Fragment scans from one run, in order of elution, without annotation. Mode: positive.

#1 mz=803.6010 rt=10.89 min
201.1631  120 / 205.1573  133 / 239.2398  133 / 277.2173  166 / 338.2729  120 / 353.2687  177 / 374.3435  133 / 377.2716  112
383.2352  266 / 383.2690  128 / 384.2368  122 / 403.3618  169 / 491.3704  440 / 492.3745  143 / 507.3600  252 / 508.3693  151
509.3875  145 / 516.2946  130 / 545.3574  185 / 586.4800  117 / 599.5052  155 / 631.4968  396 / 633.5131  267 / 659.4698  112
673.5170  138 / 767.6304  131 / 772.5922  117 / 801.5862  1000

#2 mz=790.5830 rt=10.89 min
180.1567  41 / 187.1495  50 / 188.1279  42 / 219.1741  79 / 251.1293  50 / 280.2187  41 / 305.1535  55 / 312.1615  40
348.1852  96 / 376.1807  55 / 395.1853  48 / 417.2920  40 / 468.2777  43 / 479.3688  58 / 491.3660  58 / 493.3819  50
505.3652  39 / 618.4372  132 / 632.4906  72 / 661.4658  63 / 669.5005  51 / 675.4666  70 / 678.4576  109 / 786.5858  235
787.5590  47 / 787.6105  118 / 788.5830  82 / 790.5776  1000

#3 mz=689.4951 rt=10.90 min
169.0954  19 / 189.1304  27 / 193.0491  23 / 203.1815  17 / 241.0749  21 / 279.1816  17 / 296.1231  24 / 313.1295  20
375.2108  18 / 393.3258  17 / 398.3060  17 / 405.2549  22 / 409.2621  21 / 413.2636  19 / 421.2533  19 / 445.2755  18
465.2447  51 / 468.3644  19 / 575.4992  19 / 577.3693  237 / 578.3793  50 / 579.3836  26 / 590.4643  18 / 594.4029  19
634.4402  21 / 641.5013  23 / 687.4089  22 / 689.4958  1000

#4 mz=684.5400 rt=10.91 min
177.0528  31 / 193.0493  48 / 195.0669  40 / 211.0603  62 / 213.0616  31 / 221.0482  98 / 239.0543  1000 / 239.1234  35
240.0650  53 / 241.0617  30 / 241.0813  27 / 251.1204  27 / 257.0674  57 / 263.2348  27 / 278.2239  37 / 291.1520  29
295.1234  109 / 308.2210  27 / 313.1275  109 / 314.1253  28 / 337.2540  37 / 337.2814  26 / 339.1675  30 / 354.2758  31
420.3385  26 / 424.2757  34 / 508.3660  30 / 641.5067  46

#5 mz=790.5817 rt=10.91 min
235.1483  35 / 243.2117  41 / 265.0829  46 / 307.1673  36 / 348.1756  69 / 353.2754  38 / 365.2860  37 / 375.1308  42
376.1741  90 / 391.2820  36 / 394.1802  56 / 421.3246  39 / 461.3132  41 / 476.3485  60 / 492.2418  38 / 492.3709  37
506.3148  132 / 569.4127  41 / 618.4442  90 / 618.5506  39 / 619.4295  41 / 674.4521  49 / 730.5336  49 / 731.5513  46
786.5887  390 / 787.5925  323 / 788.5933  250 / 790.5770  1000

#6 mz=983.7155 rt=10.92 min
183.1415  202 / 239.0943  168 / 263.2352  220 / 279.2338  181 / 299.0548  245 / 300.0625  208 / 355.0719  263 / 359.0290  374
417.0397  163 / 429.0811  206 / 489.3508  163 / 503.1183  201 / 598.4885  190 / 701.4647  210 / 725.4528  344 / 727.4829  410
741.4918  275 / 743.5179  199 / 837.5684  229 / 839.6036  221 / 853.5782  607 / 854.5971  305 / 855.5948  1000 / 856.5983  354
857.6058  544 / 895.6192  232 / 981.7037  168 / 983.7128  867

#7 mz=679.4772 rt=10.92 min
175.1191  59 / 195.1307  67 / 221.0493  89 / 227.1262  59 / 277.2222  61 / 279.2348  61 / 288.2501  58 / 335.1562  62
341.2978  99 / 383.2438  402 / 384.3217  64 / 418.3420  55 / 447.2761  76 / 478.3907  86 / 491.3712  66 / 507.3624  230
520.3901  65 / 547.3938  1000 / 548.3973  452 / 548.4924  68 / 549.3975  68 / 549.4330  73 / 551.3268  143 / 659.5162  109
675.3791  59 / 676.5523  74 / 677.4100  75 / 677.5255  131

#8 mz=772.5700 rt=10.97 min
222.1597  104 / 233.2238  56 / 263.2719  60 / 267.0860  57 / 267.1682  75 / 267.2339  60 / 277.2137  58 / 278.1386  55
279.1454  106 / 283.0808  58 / 299.0683  55 / 335.2173  225 / 357.3561  60 / 391.2819  236 / 392.2885  91 / 395.2792  68
423.3681  63 / 424.2690  156 / 451.3333  57 / 477.3504  56 / 479.3814  57 / 491.3798  106 / 519.3703  281 / 554.4336  94
597.4949  85 / 660.4496  60 / 753.5875  58 / 772.5667  1000

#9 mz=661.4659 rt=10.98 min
189.1616  116 / 215.1420  131 / 229.1391  144 / 269.2277  116 / 275.1953  292 / 275.2509  118 / 289.2524  146 / 345.2547  139
373.3108  125 / 381.2237  134 / 383.2363  207 / 397.3094  292 / 398.3113  169 / 399.3235  155 / 415.3187  750 / 433.3366  224
434.3382  134 / 445.3689  104 / 471.3514  216 / 472.3477  112 / 489.3553  1000 / 490.3660  245 / 491.3670  571 / 492.3792  237
531.3721  178 / 643.4568  268 / 659.5171  197 / 661.4696  668

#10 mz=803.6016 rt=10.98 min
229.1513  261 / 259.1928  227 / 277.2160  227 / 283.2548  237 / 337.2686  506 / 377.2295  235 / 397.3109  281 / 403.3602  684
489.3527  761 / 490.3769  381 / 491.3811  433 / 503.3700  526 / 504.3281  241 / 505.3491  292 / 507.3632  1000 / 523.3551  421
524.3678  285 / 561.3809  223 / 631.4832  729 / 632.4794  304 / 633.5126  300 / 646.4780  245 / 659.4506  229 / 661.4669  366
663.4802  279 / 786.6066  225 / 801.6387  320 / 803.5936  441

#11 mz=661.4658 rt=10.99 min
187.1498  187 / 229.1436  452 / 263.1894  139 / 275.2391  163 / 279.2333  187 / 281.2212  169 / 285.2181  299 / 287.2339  149
291.2276  232 / 321.2420  147 / 383.2466  251 / 391.2784  238 / 397.3097  317 / 399.3284  231 / 415.3204  1000 / 416.3208  419
417.3377  142 / 433.3305  619 / 489.3576  543 / 490.3775  152 / 491.3731  286 / 493.3900  183 / 507.3673  203 / 549.4021  142
643.4616  189 / 644.4617  173 / 659.5176  421 / 661.4689  294

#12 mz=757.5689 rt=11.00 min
175.1420  10 / 216.1395  9 / 234.1826  10 / 299.1291  12 / 306.2176  11 / 307.2201  10 / 339.1982  10 / 376.2515  10
385.2685  11 / 407.3670  15 / 432.2416  21 / 471.3169  10 / 515.3790  17 / 516.3818  24 / 543.3778  9 / 544.3723  14
547.3897  12 / 553.7848  11 / 567.3179  10 / 627.4813  11 / 645.4362  68 / 646.4404  38 / 649.5812  12 / 688.5639  14
689.5231  11 / 691.5111  17 / 754.5573  15 / 757.5680  1000

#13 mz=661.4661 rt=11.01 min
230.1454  83 / 264.1182  59 / 273.1845  52 / 279.2026  49 / 285.1820  62 / 289.1764  68 / 289.2089  65 / 294.2399  60
301.2560  45 / 302.2597  62 / 341.2087  71 / 367.2518  61 / 369.3011  50 / 377.2729  50 / 388.3293  47 / 397.3049  76
414.2974  58 / 415.3163  195 / 433.3267  52 / 489.3584  149 / 490.3564  59 / 491.3670  119 / 623.4497  118 / 643.4539  67
658.5150  123 / 659.5252  1000 / 659.6779  49 / 661.4708  125

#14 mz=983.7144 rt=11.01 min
217.1030  301 / 225.0433  143 / 239.0954  274 / 299.0638  575 / 300.0608  167 / 341.0136  190 / 343.0025  176 / 355.0690  476
356.0731  485 / 357.0691  190 / 359.0283  182 / 415.0414  158 / 417.0430  150 / 418.9918  177 / 429.0875  393 / 491.3821  167
669.4686  163 / 727.5250  167 / 788.5909  162 / 811.6206  156 / 839.5924  163 / 853.5767  382 / 854.5781  251 / 855.5978  237
856.5901  162 / 895.6161  326 / 981.6893  155 / 983.7138  1000

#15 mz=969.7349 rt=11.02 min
238.1497  99 / 326.0352  97 / 545.3681  130 / 604.3789  94 / 615.4989  139 / 661.4618  131 / 725.5190  170 / 752.6033  106
815.5812  137 / 836.7462  127 / 837.5878  133 / 839.6008  500 / 840.6308  277 / 842.6312  118 / 877.6022  103 / 879.6147  112
879.6465  120 / 880.6306  150 / 881.6468  175 / 881.6913  113 / 882.6509  137 / 911.6783  183 / 949.7087  187 / 951.7291  181
952.7325  131 / 965.7004  137 / 967.7144  451 / 969.7253  1000

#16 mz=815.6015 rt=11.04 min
280.1302  179 / 295.1131  206 / 335.2164  167 / 364.1472  190 / 377.1815  172 / 380.2069  166 / 419.2964  246 / 449.2914  181
463.2446  207 / 480.3692  345 / 521.4350  176 / 531.3559  315 / 533.3949  237 / 560.3714  244 / 563.3748  195 / 573.3836  202
575.4208  179 / 600.5093  178 / 616.4581  174 / 643.4536  268 / 644.4520  303 / 645.4573  169 / 687.4708  172 / 797.5903  334
811.5941  333 / 811.7144  260 / 813.6039  463 / 815.6010  1000

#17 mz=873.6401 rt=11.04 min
255.1270  81 / 261.1140  83 / 279.2337  92 / 371.2447  93 / 443.2409  74 / 461.2580  97 / 462.2535  96 / 493.2841  82
559.3551  130 / 559.4044  87 / 582.2562  80 / 593.2739  117 / 593.3102  128 / 631.4318  75 / 640.4026  76 / 670.5048  92
688.4902  98 / 741.4967  108 / 743.4988  147 / 745.4874  87 / 815.6564  76 / 816.6398  101 / 817.5938  122 / 870.6198  237
870.6872  80 / 871.5264  75 / 871.6232  267 / 873.6400  1000

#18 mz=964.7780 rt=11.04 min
249.1940  149 / 261.2195  200 / 279.2279  143 / 319.2195  179 / 491.3817  178 / 504.3634  143 / 597.4837  304 / 599.5013  202
613.4854  189 / 614.4847  202 / 615.5011  379 / 616.4937  142 / 631.4971  161 / 767.5225  214 / 795.5689  161 / 837.5803  221
839.5984  329 / 877.6082  367 / 877.7111  147 / 878.6168  166 / 879.6326  318 / 893.7320  154 / 894.7076  205 / 902.6332  237
949.7062  340 / 960.6704  240 / 961.6927  1000 / 962.7026  505

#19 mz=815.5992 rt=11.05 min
219.0627  112 / 249.0769  110 / 272.0764  107 / 291.2335  99 / 295.0751  204 / 296.0898  104 / 335.2196  251 / 377.1613  218
392.2800  115 / 430.3806  102 / 461.3575  202 / 481.3801  140 / 501.3575  378 / 519.3619  105 / 520.3713  108 / 531.3607  168
533.3505  138 / 561.3760  138 / 564.3707  149 / 573.3800  208 / 643.4531  105 / 685.4581  227 / 687.4695  224 / 797.5903  330
798.5974  103 / 812.5756  98 / 813.6048  173 / 815.6026  1000

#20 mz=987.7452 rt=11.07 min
217.1055  164 / 337.2410  75 / 347.2267  82 / 367.2389  96 / 383.1359  90 / 423.2337  103 / 519.3625  121 / 605.4083  81
657.4997  85 / 704.4832  98 / 713.5080  89 / 716.4745  84 / 716.5222  86 / 731.5053  198 / 745.5277  87 / 772.5497  93
784.6221  164 / 816.5942  107 / 823.6005  133 / 855.5844  318 / 857.6140  462 / 858.6181  189 / 859.6111  116 / 885.6215  111
897.6498  91 / 984.7191  213 / 985.7226  411 / 987.7445  1000

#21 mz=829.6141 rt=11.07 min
309.1352  175 / 379.1718  151 / 403.2762  200 / 417.2431  162 / 421.2541  186 / 449.2482  212 / 450.2536  165 / 462.2886  168
477.2961  155 / 487.3734  212 / 495.3941  154 / 508.3611  152 / 515.3708  300 / 531.3698  149 / 547.4014  245 / 574.3877  156
587.3889  308 / 601.5212  166 / 657.4745  381 / 658.4980  220 / 659.5380  172 / 687.4830  385 / 713.4982  232 / 811.6022  320
811.6536  148 / 812.6040  271 / 827.6093  310 / 829.6139  1000

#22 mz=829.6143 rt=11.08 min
365.1553  194 / 421.2171  196 / 422.2368  212 / 461.2571  223 / 487.3766  387 / 493.3863  229 / 494.3888  181 / 495.4039  176
515.3683  302 / 531.3686  271 / 574.3812  363 / 587.3917  409 / 606.3698  240 / 607.3781  182 / 615.4180  199 / 629.4484  228
657.4704  363 / 658.4763  189 / 659.4863  162 / 659.5245  150 / 675.4880  176 / 687.4800  254 / 713.4991  218 / 727.5155  251
811.6028  685 / 812.6119  324 / 827.6062  160 / 829.6133  1000

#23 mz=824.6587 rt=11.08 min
195.1000  69 / 229.1486  161 / 263.2351  94 / 265.2581  75 / 339.2864  73 / 371.2056  62 / 463.3762  87 / 487.3797  86
491.3741  1000 / 492.3740  293 / 493.3888  956 / 494.3878  573 / 495.3964  66 / 503.3240  71 / 507.3718  175 / 508.3685  165
515.3679  132 / 533.3786  63 / 587.3834  71 / 601.5205  614 / 602.5316  147 / 617.5200  114 / 618.5171  116 / 643.4614  77
660.5201  77 / 773.6284  191 / 821.6575  88 / 822.6210  150

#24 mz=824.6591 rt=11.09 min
251.2429  42 / 263.2365  40 / 265.2462  65 / 279.2234  58 / 331.2650  44 / 339.2930  41 / 383.2404  60 / 389.3776  43
421.2304  53 / 475.2874  48 / 477.3683  43 / 491.3719  858 / 492.3741  221 / 493.3874  1000 / 494.3951  199 / 507.3694  170
508.3755  62 / 601.5193  487 / 602.5228  259 / 617.5124  110 / 618.5127  81 / 657.4576  51 / 675.5468  56 / 699.4730  41
773.6371  40 / 811.6107  48 / 821.5911  50 / 822.5961  53

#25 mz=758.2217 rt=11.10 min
221.0844  203 / 222.0815  71 / 225.0444  238 / 226.0451  91 / 239.0938  353 / 281.0526  210 / 285.0193  106 / 295.1033  78
299.0638  794 / 300.0654  439 / 301.0625  279 / 303.0188  110 / 341.0166  389 / 342.0185  170 / 343.0152  71 / 344.9774  76
355.0730  428 / 356.0731  155 / 359.0286  1000 / 360.0271  164 / 415.0356  430 / 416.0347  252 / 417.0302  124 / 418.0347  95
418.9927  67 / 429.0899  183 / 476.9973  83 / 504.1117  73

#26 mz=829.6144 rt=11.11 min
365.1593  112 / 377.2303  118 / 421.2232  158 / 462.3025  106 / 475.3027  109 / 487.3729  209 / 493.3895  109 / 494.3878  108
505.3109  103 / 515.3698  156 / 531.3649  200 / 574.3716  113 / 575.3948  120 / 587.3926  328 / 588.3909  106 / 606.3737  201
615.4183  105 / 615.4591  162 / 657.4651  377 / 658.4750  200 / 675.4754  174 / 687.4775  193 / 699.4807  318 / 700.4841  154
811.6046  354 / 812.5972  172 / 827.5979  103 / 829.6160  1000

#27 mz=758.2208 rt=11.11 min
221.0856  194 / 225.0408  278 / 226.0496  84 / 239.0930  310 / 240.0968  109 / 281.0523  331 / 282.0537  125 / 283.0486  76
295.1003  112 / 299.0615  978 / 300.0624  358 / 301.0597  207 / 341.0170  301 / 342.0176  131 / 344.9751  183 / 355.0703  535
356.0692  93 / 357.0676  93 / 359.0277  1000 / 360.0288  261 / 361.0308  107 / 415.0345  569 / 416.0396  147 / 417.0352  176
429.0886  256 / 430.0850  90 / 475.0043  129 / 504.1111  68

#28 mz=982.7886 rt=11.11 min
239.0970  214 / 279.2287  448 / 299.0657  281 / 353.2763  372 / 355.0701  381 / 356.0648  304 / 431.0878  232 / 473.3636  272
491.2950  218 / 491.3782  1000 / 492.3761  485 / 503.3707  438 / 505.3894  300 / 506.3880  218 / 507.3671  243 / 599.5037  821
600.5131  598 / 601.5132  280 / 615.4994  687 / 616.5110  370 / 837.5725  245 / 855.5897  294 / 856.6099  236 / 857.5937  448
879.7504  830 / 880.7549  281 / 895.7449  218 / 969.7223  289

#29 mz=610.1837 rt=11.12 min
221.0844  85 / 239.0948  651 / 240.0955  129 / 241.0920  84 / 266.9979  263 / 267.9995  74 / 279.1547  104 / 281.0509  215
282.0583  75 / 285.0092  577 / 286.0104  164 / 287.0074  89 / 299.0598  607 / 300.0569  181 / 301.0641  68 / 303.0176  115
331.2220  76 / 344.9779  102 / 355.0685  1000 / 356.0687  302 / 357.0706  168 / 373.0880  93 / 374.0781  104 / 400.9850  206
415.0381  75 / 418.9951  214 / 419.9935  75 / 490.0489  66

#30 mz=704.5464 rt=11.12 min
189.1114  88 / 190.1237  229 / 225.0419  149 / 227.1092  97 / 235.1359  133 / 245.1127  191 / 246.1215  151 / 263.1319  118
286.1448  667 / 287.1436  191 / 304.1551  965 / 305.1545  86 / 322.1639  1000 / 323.1633  234 / 350.1615  604 / 351.1592  145
360.0369  115 / 434.2860  780 / 435.2921  292 / 462.2873  488 / 463.2903  185 / 546.4247  158 / 592.4255  145 / 639.4879  215
640.5005  109 / 642.5110  111 / 645.5021  141 / 704.5468  366

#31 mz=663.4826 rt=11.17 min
193.1286  117 / 233.2258  132 / 248.1102  120 / 255.2161  106 / 263.2486  170 / 305.2751  148 / 327.2258  150 / 328.2425  158
333.2400  111 / 341.3029  111 / 347.2526  108 / 376.2498  179 / 383.2408  446 / 384.2484  123 / 399.3294  217 / 415.3384  132
417.3365  169 / 418.3407  215 / 435.3445  144 / 489.3607  182 / 491.3745  1000 / 492.3792  173 / 493.3853  366 / 494.3911  114
552.3457  114 / 603.8734  106 / 659.5219  169 / 660.5459  417

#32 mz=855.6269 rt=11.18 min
209.0738  132 / 231.1977  135 / 265.2462  166 / 269.8144  123 / 307.2573  145 / 377.1856  125 / 387.2303  131 / 391.1677  158
393.3670  152 / 403.2507  171 / 433.1527  146 / 447.2262  138 / 476.3248  152 / 487.3741  227 / 488.2720  154 / 493.3737  129
495.2897  135 / 613.3847  128 / 629.4299  151 / 684.5042  274 / 697.4892  155 / 704.5032  125 / 725.4932  141 / 742.3696  142
852.6373  486 / 852.6826  145 / 853.6204  339 / 855.6330  1000

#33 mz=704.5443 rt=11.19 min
190.1235  210 / 227.1060  64 / 245.1167  203 / 246.1187  113 / 261.1886  54 / 263.1256  65 / 263.1492  52 / 276.1599  72
286.1429  485 / 287.1454  76 / 304.1548  529 / 305.1600  56 / 322.1639  1000 / 323.1699  102 / 332.1489  83 / 350.1586  646
351.1658  140 / 368.1703  54 / 434.2884  724 / 435.2908  184 / 436.2958  53 / 462.2848  489 / 463.2870  152 / 546.4143  98
574.4009  70 / 592.4236  243 / 593.4272  100 / 704.5385  137

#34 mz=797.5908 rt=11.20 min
239.0543  46 / 262.2503  44 / 264.1773  76 / 265.2525  89 / 267.1273  60 / 301.2499  57 / 319.2165  78 / 327.2238  51
479.3637  70 / 480.3744  103 / 481.3518  56 / 493.3450  53 / 515.3341  66 / 517.3444  52 / 523.2506  58 / 639.4967  94
640.5028  50 / 664.4855  47 / 686.4142  56 / 711.6503  64 / 738.6744  45 / 783.5940  44 / 793.5520  111 / 795.3408  60
795.5376  79 / 795.6123  56 / 795.7837  48 / 797.5835  1000

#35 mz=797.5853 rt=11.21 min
229.1438  25 / 261.1060  25 / 262.2481  26 / 293.2247  29 / 319.2209  78 / 324.9790  28 / 354.2431  27 / 367.1660  27
479.3614  28 / 480.3809  43 / 494.3549  37 / 499.3181  33 / 501.3661  28 / 502.3801  45 / 515.3323  42 / 535.4600  31
541.3575  27 / 545.3862  25 / 588.5665  25 / 600.5810  26 / 632.4998  44 / 639.5029  73 / 640.4916  26 / 641.5119  36
733.6140  26 / 738.5565  28 / 794.4914  46 / 797.5919  1000

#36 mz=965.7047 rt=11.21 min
261.1115  190 / 299.2346  218 / 334.1573  295 / 349.0881  194 / 390.1474  411 / 408.1571  291 / 487.3280  184 / 493.3763  206
524.2925  198 / 613.4722  327 / 680.5074  200 / 685.4510  226 / 703.5078  331 / 835.5665  305 / 836.6273  252 / 837.5835  958
838.6119  329 / 839.5981  407 / 840.5963  272 / 877.6395  267 / 878.6160  269 / 889.6840  299 / 904.7339  184 / 949.7061  487
961.6868  204 / 962.6757  677 / 963.6984  1000 / 965.6948  535

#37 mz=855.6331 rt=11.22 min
297.2734  70 / 355.0663  93 / 361.0469  60 / 372.0994  58 / 429.0933  81 / 487.3622  74 / 501.3900  76 / 503.3033  73
515.3209  59 / 541.3765  59 / 572.3278  57 / 574.4137  65 / 613.4050  78 / 703.5131  76 / 713.5042  94 / 714.5231  63
725.4918  1000 / 725.6986  60 / 726.5021  201 / 727.5103  289 / 755.5259  59 / 796.6042  77 / 811.3967  75 / 837.6244  186
852.6503  90 / 853.6188  272 / 853.6606  153 / 855.6310  603

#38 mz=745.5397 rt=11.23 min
276.1733  146 / 280.2154  78 / 335.2231  187 / 367.2490  76 / 377.3170  150 / 379.2912  102 / 389.1811  98 / 393.3265  77
403.2696  76 / 433.3044  1000 / 434.3059  237 / 435.3403  73 / 449.2886  98 / 461.3150  98 / 542.3230  77 / 585.4346  88
601.4258  73 / 615.4584  106 / 621.4749  74 / 657.4448  382 / 657.5420  73 / 658.4604  317 / 659.4543  97 / 741.5945  101
742.5138  215 / 742.5602  161 / 743.5781  168 / 745.5415  643

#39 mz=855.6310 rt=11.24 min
223.0611  93 / 324.1952  102 / 349.2124  95 / 357.0626  95 / 404.3347  102 / 527.3654  110 / 541.3989  92 / 546.3805  113
559.3815  92 / 573.3780  106 / 600.3969  109 / 615.4282  138 / 655.4911  171 / 671.5408  111 / 713.5327  94 / 725.4956  1000
726.4926  600 / 727.5136  372 / 728.5338  189 / 755.4968  92 / 767.5350  100 / 797.5771  111 / 798.6107  103 / 839.6314  138
852.6460  357 / 853.6208  207 / 853.6686  340 / 855.6312  783

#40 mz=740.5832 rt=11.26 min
173.1004  231 / 193.1568  136 / 200.1174  207 / 247.1268  131 / 251.1739  162 / 263.1386  133 / 266.2076  174 / 273.1877  114
291.1359  150 / 295.1101  152 / 319.0701  155 / 341.0983  228 / 377.3221  1000 / 379.3188  123 / 393.3087  212 / 397.3661  112
408.3001  207 / 420.3192  123 / 433.2980  193 / 504.4214  200 / 519.3616  117 / 520.3150  121 / 523.0717  135 / 632.4282  130
678.4551  123 / 737.4767  171 / 737.6094  114 / 738.7167  119

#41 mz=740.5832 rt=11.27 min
185.1315  249 / 197.1339  294 / 197.1886  138 / 211.1527  160 / 225.1773  111 / 227.1412  141 / 233.1905  145 / 255.1736  120
257.2154  115 / 259.1558  127 / 259.2453  201 / 261.1226  141 / 279.1546  135 / 283.1954  135 / 377.3209  1000 / 378.3305  315
393.3055  160 / 407.2876  127 / 409.3443  127 / 419.2150  152 / 471.9868  117 / 519.3652  112 / 521.3793  166 / 582.4637  136
609.4745  120 / 663.5067  121 / 701.5341  141 / 737.5164  204

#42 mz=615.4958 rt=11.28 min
211.0631  108 / 245.1661  107 / 245.2167  138 / 253.1774  93 / 263.1614  87 / 266.2538  119 / 281.1768  166 / 293.1995  129
299.0660  111 / 300.0608  101 / 300.1862  114 / 331.2245  123 / 332.2219  154 / 333.2424  688 / 334.2449  158 / 335.2557  100
437.3723  86 / 439.2957  124 / 464.3187  124 / 505.3459  183 / 558.3449  85 / 558.4716  211 / 581.4532  219 / 581.4885  102
612.4013  109 / 613.3671  85 / 613.4755  248 / 615.5005  1000

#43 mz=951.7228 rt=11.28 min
344.1268  132 / 519.3411  115 / 555.3046  125 / 565.3267  162 / 591.4819  126 / 604.4465  120 / 606.4763  117 / 653.4818  208
668.4584  192 / 679.3980  245 / 711.0539  122 / 749.4819  148 / 777.5725  122 / 783.5638  158 / 813.6203  182 / 821.6243  125
822.5761  111 / 823.5994  281 / 859.6136  132 / 863.6475  172 / 865.6163  144 / 880.6829  137 / 889.6984  138 / 947.7070  213
948.7099  234 / 948.8129  120 / 949.7090  856 / 951.7280  1000

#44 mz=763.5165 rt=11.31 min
187.1451  144 / 247.1660  132 / 336.2238  107 / 338.2334  110 / 351.2934  134 / 428.1795  115 / 430.0839  106 / 467.3699  199
491.2948  104 / 495.2724  196 / 503.3704  124 / 551.3072  157 / 552.3365  300 / 575.0478  130 / 601.4956  200 / 605.4348  113
607.3923  266 / 609.2812  120 / 609.3861  104 / 642.4540  138 / 645.3312  120 / 664.3183  1000 / 664.5081  166 / 665.3389  196
696.3039  214 / 698.3141  149 / 761.5568  157 / 761.6160  129

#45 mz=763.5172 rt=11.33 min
239.2391  91 / 328.0765  116 / 336.1441  110 / 356.0705  101 / 356.1909  91 / 357.2032  78 / 409.2746  139 / 448.2975  85
495.2841  133 / 551.3201  469 / 552.3344  199 / 607.4018  248 / 608.3970  146 / 609.4218  103 / 610.2605  94 / 663.4616  120
664.3180  1000 / 664.4622  110 / 665.3157  563 / 666.3105  101 / 666.3471  86 / 696.3163  96 / 698.3105  99 / 702.4411  80
720.3810  91 / 737.3807  83 / 748.5310  118 / 760.6149  78

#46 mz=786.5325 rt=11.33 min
315.1959  44 / 395.2881  31 / 439.2157  67 / 440.2090  73 / 467.3702  28 / 494.3890  38 / 495.2631  547 / 496.2703  165
497.2711  47 / 505.3502  29 / 506.3570  41 / 551.3271  1000 / 551.4263  33 / 552.3320  316 / 553.3342  66 / 607.3874  699
608.3976  213 / 609.3979  84 / 614.4719  28 / 655.5481  31 / 663.3898  37 / 663.4548  366 / 664.4615  145 / 665.4601  72
768.5949  43 / 783.3929  29 / 783.6230  52 / 783.8549  30

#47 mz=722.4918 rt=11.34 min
439.2047  64 / 495.2656  675 / 496.2690  217 / 497.2675  35 / 551.3285  1000 / 552.3312  361 / 553.3369  78 / 607.3909  773
608.3937  364 / 609.3925  74 / 663.4558  209 / 664.4576  109 / 665.4573  34 / 685.4335  568 / 686.4457  30

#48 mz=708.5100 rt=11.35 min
357.0703  28 / 404.2524  54 / 435.2331  41 / 439.2097  157 / 495.2655  688 / 495.3914  40 / 496.2690  335 / 551.3293  1000
551.6398  33 / 552.3256  252 / 553.3377  51 / 553.3690  34 / 554.3394  32 / 591.3648  48 / 607.3272  37 / 607.3880  917
608.3911  405 / 609.3992  57 / 633.4771  33 / 647.4151  86 / 648.4149  45 / 663.4518  352 / 664.4583  98 / 665.4553  56
686.4464  37 / 687.4377  30 / 691.4049  46 / 696.2902  30

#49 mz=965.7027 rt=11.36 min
557.3706  232 / 611.4247  261 / 613.4030  261 / 615.4887  330 / 635.4589  214 / 641.4079  252 / 653.4778  306 / 654.4760  210
684.4908  277 / 712.4844  313 / 723.5075  223 / 725.4958  573 / 735.5360  207 / 748.5255  333 / 749.5266  363 / 754.5379  209
765.5278  310 / 766.5182  226 / 789.5293  275 / 794.5530  247 / 836.6158  272 / 837.5622  273 / 847.5945  243 / 859.5995  369
877.6172  1000 / 878.6194  430 / 879.6192  293 / 963.6819  206

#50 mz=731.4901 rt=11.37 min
181.0814  56 / 261.1704  38 / 309.2888  74 / 333.2423  59 / 335.2177  40 / 410.1822  40 / 477.3418  44 / 496.2578  47
551.3230  226 / 553.3356  40 / 607.4023  107 / 647.4324  79 / 647.7114  52 / 648.4191  116 / 663.4453  52 / 663.4792  48
664.4509  41 / 685.4587  53 / 686.4383  485 / 687.4403  1000 / 688.4521  101 / 691.4009  122 / 692.9354  46 / 706.4619  55
720.3784  65 / 721.3737  76 / 722.4000  54 / 727.9778  51

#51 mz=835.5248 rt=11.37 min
173.0787  108 / 221.0855  106 / 225.0419  183 / 239.0925  226 / 240.1005  76 / 266.9963  80 / 281.0481  157 / 285.0090  238
297.0814  87 / 299.0603  523 / 300.0633  164 / 301.0616  181 / 341.0143  83 / 344.9766  84 / 355.0699  1000 / 356.0720  535
357.0675  299 / 358.0745  151 / 359.0251  120 / 360.0247  108 / 373.0814  91 / 400.9881  130 / 415.0339  274 / 416.0362  90
417.0379  82 / 429.0911  161 / 431.0869  88 / 489.0525  88

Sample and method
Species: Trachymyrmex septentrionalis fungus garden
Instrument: maXis
Run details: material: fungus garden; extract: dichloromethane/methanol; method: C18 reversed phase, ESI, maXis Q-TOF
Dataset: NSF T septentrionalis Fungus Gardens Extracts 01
